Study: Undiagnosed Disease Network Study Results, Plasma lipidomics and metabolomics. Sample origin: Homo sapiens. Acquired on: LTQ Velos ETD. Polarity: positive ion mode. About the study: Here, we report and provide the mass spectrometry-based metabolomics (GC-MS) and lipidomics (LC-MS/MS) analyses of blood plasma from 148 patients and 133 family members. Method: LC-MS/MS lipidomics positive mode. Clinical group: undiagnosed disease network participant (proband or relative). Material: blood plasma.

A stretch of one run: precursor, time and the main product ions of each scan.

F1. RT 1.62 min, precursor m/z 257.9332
ProductMz|Relative intensity
257.933|100
98.975|56
156.175|31
214.871|21
186.058|20
214.953|18

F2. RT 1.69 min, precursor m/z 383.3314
ProductMz|Relative intensity
365.054|100
284.920|33
322.818|30
338.838|12
219.219|12
247.265|10
365.834|9
81.108|9
197.142|9
324.879|8
295.120|7
268.125|7
347.066|7
271.141|6
167.035|5
280.041|5
245.074|4
356.998|4

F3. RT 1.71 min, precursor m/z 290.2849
ProductMz|Relative intensity
273.193|100
227.170|21
248.011|10
169.192|6
153.112|6
113.123|5
232.192|4
185.143|4
165.806|3
249.291|2

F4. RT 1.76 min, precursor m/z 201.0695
ProductMz|Relative intensity
183.086|100
88.110|79
159.848|53
114.105|45
126.044|32
142.941|21
127.097|16
137.138|13
168.930|12
160.875|9
141.060|9
182.052|5

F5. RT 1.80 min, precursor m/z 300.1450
ProductMz|Relative intensity
283.221|100
282.089|60
240.081|26
157.078|22
241.010|17
154.058|13
241.862|13
114.029|8
258.713|8
103.027|7
214.952|7
226.248|6
212.115|6
267.300|5
123.083|5
67.032|5
256.311|4
191.201|4

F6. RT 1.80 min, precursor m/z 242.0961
ProductMz|Relative intensity
242.096|100
201.069|1
106.065|1

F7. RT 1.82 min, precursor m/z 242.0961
ProductMz|Relative intensity
224.116|100
225.152|23
111.068|14
223.265|12
214.246|11
206.093|9
183.124|9
200.037|8
211.830|8
81.025|8
172.197|6
178.164|6
144.084|5
198.207|4
170.080|4
121.153|3
160.010|3
182.093|3

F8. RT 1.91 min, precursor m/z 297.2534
ProductMz|Relative intensity
279.253|100
209.151|21
264.941|15
261.232|10
207.138|10
183.149|10
169.143|9
280.186|7
255.125|7
200.138|7
123.144|7
149.085|6
257.062|6
171.076|5
238.273|5
92.988|4
157.016|4
213.049|4

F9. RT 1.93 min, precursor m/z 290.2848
ProductMz|Relative intensity
273.082|100
232.067|13
248.226|10
227.187|10
262.259|10
230.282|8
244.250|7
204.985|7
122.000|4
128.961|4
187.163|4
245.032|4
138.011|3
185.004|3
267.849|3
170.997|3
230.971|3
274.038|2

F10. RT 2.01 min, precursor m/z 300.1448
ProductMz|Relative intensity
282.130|100
283.135|73
256.117|20
265.022|19
241.076|19
260.021|15
186.116|10
113.063|10
142.030|9
241.933|8
184.155|7
237.226|6
265.719|6
223.179|5
254.290|5
263.768|4
226.057|3
117.999|3

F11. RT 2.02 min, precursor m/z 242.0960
ProductMz|Relative intensity
242.096|100
201.070|2
106.065|1
214.089|1
171.113|1

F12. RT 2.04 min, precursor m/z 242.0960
ProductMz|Relative intensity
224.034|100
214.029|36
182.017|29
201.025|27
225.051|27
111.097|17
115.137|14
169.105|12
156.058|12
223.098|12
156.969|8
81.009|7
197.087|7
168.059|7
125.102|7
209.064|7
135.084|6
170.022|6

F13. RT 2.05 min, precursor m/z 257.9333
ProductMz|Relative intensity
257.933|100
98.975|85
186.058|36
142.158|35
240.196|26
214.956|22

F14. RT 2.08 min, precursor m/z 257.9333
ProductMz|Relative intensity
240.244|100
239.299|36
241.168|28
142.053|26
225.250|11
201.097|8
170.122|7
216.133|7
197.857|5
200.176|5
226.247|4
111.095|3
84.958|3
124.883|2
87.938|2
196.798|2
183.075|2
169.062|2

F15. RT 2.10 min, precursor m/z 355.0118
ProductMz|Relative intensity
309.000|100
337.009|65
295.010|59
293.016|47
311.013|20
247.145|13
239.009|5
229.255|4
264.975|3
309.778|3
337.740|2

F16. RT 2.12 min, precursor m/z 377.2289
ProductMz|Relative intensity
330.988|100
286.998|56
316.972|10

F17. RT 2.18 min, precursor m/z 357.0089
ProductMz|Relative intensity
310.952|100
338.936|72
296.970|61
294.971|35
309.980|20
313.018|15
247.073|11
241.077|9
294.087|9
299.125|6
312.011|5
296.042|5
337.940|5
253.192|4
340.059|4
268.318|3
309.065|3
329.093|3

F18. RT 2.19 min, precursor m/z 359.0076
ProductMz|Relative intensity
313.065|100
341.162|75
298.955|58
342.228|41
297.023|39
312.055|22
340.067|21
295.981|12
315.135|11
297.990|10
247.196|9
243.123|8
269.055|5
339.232|4
255.105|3
229.188|3
314.040|3
191.168|2

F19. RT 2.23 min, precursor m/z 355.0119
ProductMz|Relative intensity
308.998|100
336.935|82
294.905|48
293.047|39
311.045|16
229.150|15
239.013|9
338.069|9
336.095|7
208.056|6
281.156|6
247.150|6
310.019|5
263.250|5
323.137|5
265.061|4
191.115|4
267.076|4

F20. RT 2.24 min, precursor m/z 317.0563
ProductMz|Relative intensity
271.053|100
299.152|90
289.067|55
256.962|15
216.257|8
300.146|8
259.224|7
213.074|6
179.188|5
275.048|5
254.970|4
273.184|4
281.315|3
221.185|3
174.125|3
222.055|3
272.090|3
155.142|3

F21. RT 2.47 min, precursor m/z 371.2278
ProductMz|Relative intensity
133.009|100
177.067|92
283.183|52
89.054|43
327.218|37
265.151|31
221.088|30
353.226|24
309.210|8
239.153|5
284.157|5
175.071|4
195.030|3
131.113|3

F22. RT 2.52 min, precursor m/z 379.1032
ProductMz|Relative intensity
321.049|100
347.167|90
332.985|89
288.994|68
133.086|58
195.041|46
248.078|25
371.987|20
247.071|20
98.130|18
341.936|17
128.889|16
376.450|16

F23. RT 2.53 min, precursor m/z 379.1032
ProductMz|Relative intensity
320.989|100
370.672|93
361.182|37
319.126|18
347.181|16
332.980|9
343.086|8
362.248|7
360.101|7
247.200|6
317.796|6
261.283|6
349.040|4
248.233|4
359.142|4
351.366|3
293.106|3
177.036|3

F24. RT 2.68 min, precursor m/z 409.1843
ProductMz|Relative intensity
327.032|100
391.175|85
321.123|54
244.962|54
351.207|42
349.132|35
392.200|27
322.093|27
377.236|24
390.304|18
269.117|16
307.206|15
365.235|14
251.139|14
281.036|13
375.270|13
299.215|11
335.110|11

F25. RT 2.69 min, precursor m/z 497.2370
ProductMz|Relative intensity
414.886|100
332.852|44
437.117|30
488.097|21
374.970|20
479.113|18
452.656|14
480.214|11
398.887|9
395.147|9
439.242|8
281.133|8
164.892|8
251.077|8
478.196|8
234.833|8
409.257|7
423.133|7

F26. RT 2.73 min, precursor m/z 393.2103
ProductMz|Relative intensity
228.952|100
311.115|25
333.081|11
375.163|10
335.261|8
128.937|6
334.172|4
349.157|4
347.101|4
375.994|3
234.994|3
271.047|3
321.026|2
305.231|2
105.010|2
281.158|2
337.105|2
361.169|2

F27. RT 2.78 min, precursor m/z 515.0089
ProductMz|Relative intensity
186.996|100
268.999|50
104.992|33

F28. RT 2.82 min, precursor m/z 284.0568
ProductMz|Relative intensity
202.029|100
205.001|63
267.081|46
177.061|26
220.043|24
134.066|19
225.141|19
133.135|17
89.049|15
255.216|15
210.097|13
178.087|13
265.308|11
248.174|11
203.000|11
196.158|10
195.164|10
105.013|9

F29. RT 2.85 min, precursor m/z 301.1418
ProductMz|Relative intensity
218.937|100
284.128|66
283.184|43
136.913|40
241.106|36
212.909|34
227.128|21
257.005|18
255.148|14
240.227|12
269.337|7
292.294|7
243.266|6
259.001|6
155.068|6
273.195|6
197.051|6
187.039|6

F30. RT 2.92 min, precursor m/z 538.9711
ProductMz|Relative intensity
506.209|100
495.079|98
456.881|92
480.895|76
521.342|72
520.286|70
324.740|69
479.135|68
521.998|53
394.959|51
336.866|45
365.108|37
159.049|34
511.250|32
235.117|32
441.071|31
236.991|29
363.242|29
